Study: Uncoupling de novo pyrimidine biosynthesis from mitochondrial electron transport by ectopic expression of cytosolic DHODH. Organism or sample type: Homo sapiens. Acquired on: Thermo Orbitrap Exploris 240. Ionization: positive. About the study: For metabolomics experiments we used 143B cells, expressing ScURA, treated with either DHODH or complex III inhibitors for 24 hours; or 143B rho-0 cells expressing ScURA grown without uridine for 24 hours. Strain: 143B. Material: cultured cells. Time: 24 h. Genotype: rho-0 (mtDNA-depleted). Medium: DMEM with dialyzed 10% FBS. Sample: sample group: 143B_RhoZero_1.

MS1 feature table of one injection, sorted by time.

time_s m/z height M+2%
471 98.984 1.1e5 -
471 128.071 7.8e4 -
472 523.147 7.0e5 -
472 234.077 3.8e5 -
472 545.129 3.3e5 -
472 192.024 1.3e5 -
472 728.195 1.2e5 -
472 567.110 1.2e5 -
472 317.083 1.0e5 -
472 493.091 8.0e4 -
472 299.258 7.4e4 -
473 238.045 6.0e5 -
473 359.148 1.8e5 -
473 490.177 1.2e5 -
473 395.119 1.2e5 -
473 309.129 9.0e4 -
473 252.108 8.3e4 -
474 198.052 5.5e5 -
474 535.121 1.9e5 -
474 431.119 1.8e5 -
474 353.029 1.6e5 -
474 529.113 1.6e5 -
474 427.151 1.4e5 -
474 247.002 9.8e4 -
475 421.111 8.5e5 -
475 148.056 7.0e5 -
475 353.108 5.5e5 -
475 149.057 3.7e5 -
475 263.050 2.6e5 -
475 351.033 2.3e5 -
475 245.007 1.8e5 -
475 149.067 1.7e5 -
475 100.039 1.3e5 -
475 85.028 1.3e5 -
476 194.117 5.8e5 -
476 104.107 3.0e5 -
476 333.177 2.8e5 -
476 264.047 2.0e5 -
476 155.154 1.8e5 -
476 148.066 1.7e5 -
476 213.095 1.5e5 -
477 184.063 9.1e5 -
477 226.927 4.4e5 -
477 382.019 1.6e5 -
478 291.253 1.8e5 -
478 136.062 1.5e5 -
478 534.099 1.3e5 -
478 71.073 9.6e4 -
479 98.984 5.8e5 -
479 60.044 3.4e5 -
479 696.205 2.9e5 -
479 604.177 1.7e5 -
480 86.096 6.9e5 -
480 641.738 5.3e5 -
480 378.124 3.7e5 -
480 386.113 3.0e5 -
481 125.000 1.0e6 -
481 91.785 6.4e5 -
481 396.165 6.2e5 -
481 226.925 4.5e5 -
481 263.054 3.3e5 -
481 703.748 2.0e5 -
481 63.092 1.8e5 -
481 60.081 1.6e5 -
481 71.073 1.5e5 -
481 101.071 1.3e5 -
482 561.196 8.2e5 -
482 733.272 5.8e5 -
482 652.729 4.6e5 -
482 395.099 3.0e5 -
482 88.039 2.4e5 -
482 477.646 2.4e5 -
482 744.262 2.4e5 -
482 91.784 1.8e5 -
482 60.081 1.4e5 -
482 294.580 1.4e5 -
482 429.103 1.2e5 -
483 572.187 9.5e5 -
483 61.134 4.8e5 -
483 560.217 3.7e5 -
483 592.161 3.6e5 -
483 470.144 2.6e5 -
483 367.162 2.3e5 -
483 663.720 1.9e5 -
483 561.698 1.6e5 -
483 344.228 1.5e5 -
483 390.103 1.4e5 -
483 480.655 5.0e5 -
483 184.055 3.5e5 -
483 168.123 1.8e5 -
483 350.290 1.1e5 -
484 184.086 6.4e5 -
484 297.588 6.1e5 -
484 184.092 4.9e5 -
484 184.053 4.7e5 -
484 184.098 4.0e5 -
484 429.183 2.1e5 -
484 405.095 2.0e5 -
484 183.161 1.8e5 -
484 400.244 1.4e5 -
